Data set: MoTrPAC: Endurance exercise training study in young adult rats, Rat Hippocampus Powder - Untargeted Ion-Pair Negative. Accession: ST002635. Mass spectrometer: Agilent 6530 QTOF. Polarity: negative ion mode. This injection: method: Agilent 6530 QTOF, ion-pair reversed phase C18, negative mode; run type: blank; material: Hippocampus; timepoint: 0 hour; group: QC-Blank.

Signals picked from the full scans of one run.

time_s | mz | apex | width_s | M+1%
827 | 858.074 | 1.2e3 | 11 | -
827 | 940.057 | 9.9e2 | 7 | -
827 | 931.066 | 8.4e2 | 8 | -
828 | 824.052 | 1.8e3 | 15 | 79
828 | 708.043 | 1.8e3 | 35 | -
828 | 838.054 | 1.8e3 | 31 | -
828 | 841.052 | 1.7e3 | 17 | -
828 | 696.033 | 1.6e3 | 45 | -
828 | 399.322 | 1.4e3 | 27 | -
828 | 802.065 | 1.4e3 | 10 | -
828 | 706.037 | 1.4e3 | 7 | -
828 | 880.063 | 1.2e3 | 13 | -
828 | 595.018 | 1.2e3 | 8 | -
828 | 652.014 | 1.1e3 | 6 | -
828 | 912.063 | 1.0e3 | 22 | -
828 | 916.054 | 1.0e3 | 15 | -
828 | 547.008 | 8.5e2 | 7 | -
829 | 685.025 | 1.8e3 | 9 | -
829 | 808.051 | 1.7e3 | 39 | -
829 | 673.025 | 1.7e3 | 13 | -
829 | 720.036 | 1.6e3 | 16 | -
829 | 794.043 | 1.6e3 | 18 | -
829 | 842.051 | 1.5e3 | 20 | -
829 | 846.053 | 1.5e3 | 16 | -
829 | 585.005 | 1.3e3 | 13 | -
829 | 921.045 | 1.1e3 | 10 | -
829 | 965.054 | 7.9e2 | 9 | -
830 | 769.044 | 2.0e3 | 7 | -
830 | 758.044 | 1.9e3 | 28 | -
830 | 740.041 | 1.6e3 | 18 | -
830 | 832.061 | 1.6e3 | 19 | -
830 | 641.015 | 1.6e3 | 11 | -
830 | 831.062 | 1.5e3 | 6 | -
830 | 866.064 | 1.4e3 | 5 | -
830 | 642.026 | 1.1e3 | 10 | -
830 | 614.012 | 9.0e2 | 4 | -
831 | 791.039 | 1.8e3 | 10 | -
831 | 774.039 | 1.6e3 | 9 | -
831 | 677.023 | 1.5e3 | 12 | -
831 | 848.047 | 1.5e3 | 8 | -
831 | 735.031 | 1.4e3 | 11 | -
831 | 782.054 | 1.3e3 | 13 | -
831 | 923.041 | 1.1e3 | 14 | -
832 | 514.361 | 2.1e3 | 4 | -
832 | 739.032 | 1.8e3 | 10 | -
832 | 551.327 | 1.8e3 | 4 | -
832 | 854.053 | 1.7e3 | 20 | -
832 | 544.280 | 1.1e3 | 5 | -
832 | 680.021 | 1.1e3 | 7 | -
832 | 920.060 | 1.1e3 | 7 | -
833 | 651.014 | 1.4e3 | 10 | -
833 | 853.045 | 1.4e3 | 5 | -
833 | 914.063 | 1.3e3 | 20 | -
833 | 627.013 | 1.2e3 | 10 | -
833 | 1191.056 | 1.2e3 | 10 | -
833 | 1029.052 | 1.2e3 | 10 | -
833 | 1149.047 | 1.1e3 | 7 | -
833 | 814.083 | 1.1e3 | 6 | -
833 | 865.029 | 7.6e2 | 8 | -
834 | 811.042 | 1.8e3 | 11 | -
834 | 760.048 | 1.7e3 | 20 | -
834 | 667.019 | 1.5e3 | 7 | -
834 | 708.034 | 1.3e3 | 14 | -
834 | 879.049 | 1.3e3 | 11 | -
834 | 766.058 | 1.2e3 | 10 | -
834 | 1089.026 | 1.1e3 | 8 | -
834 | 1003.049 | 1.0e3 | 13 | -
834 | 916.070 | 1.0e3 | 8 | -
835 | 655.005 | 1.5e3 | 8 | -
835 | 810.041 | 1.4e3 | 17 | -
835 | 100.934 | 1.4e3 | 29 | -
835 | 669.018 | 1.4e3 | 11 | -
835 | 779.034 | 1.4e3 | 10 | -
835 | 1185.052 | 1.3e3 | 10 | -
835 | 737.028 | 1.2e3 | 8 | -
835 | 756.043 | 1.2e3 | 18 | -
835 | 887.043 | 1.1e3 | 13 | -
835 | 1019.041 | 1.1e3 | 13 | -
835 | 392.974 | 1.1e3 | 29 | -
835 | 913.046 | 9.7e2 | 10 | -
835 | 1020.072 | 8.1e2 | 11 | -
835 | 1004.026 | 7.9e2 | 12 | -
836 | 426.260 | 1.7e3 | 6 | -
836 | 933.023 | 1.1e3 | 7 | -
836 | 1001.036 | 1.1e3 | 9 | -
836 | 1191.074 | 1.0e3 | 6 | -
836 | 828.032 | 9.5e2 | 6 | -
836 | 1093.067 | 9.2e2 | 5 | -
836 | 964.054 | 8.6e2 | 5 | -
837 | 305.022 | 1.7e3 | 8 | -
837 | 733.035 | 1.7e3 | 8 | -
837 | 904.069 | 1.4e3 | 10 | -
837 | 551.030 | 1.4e3 | 13 | -
837 | 786.058 | 1.2e3 | 9 | -
837 | 805.055 | 1.1e3 | 4 | -
837 | 1007.052 | 1.1e3 | 5 | -
837 | 1009.040 | 1.1e3 | 13 | -
837 | 1048.063 | 1.0e3 | 13 | -
838 | 1175.057 | 1.6e3 | 9 | -
838 | 115.921 | 1.5e3 | 17 | -
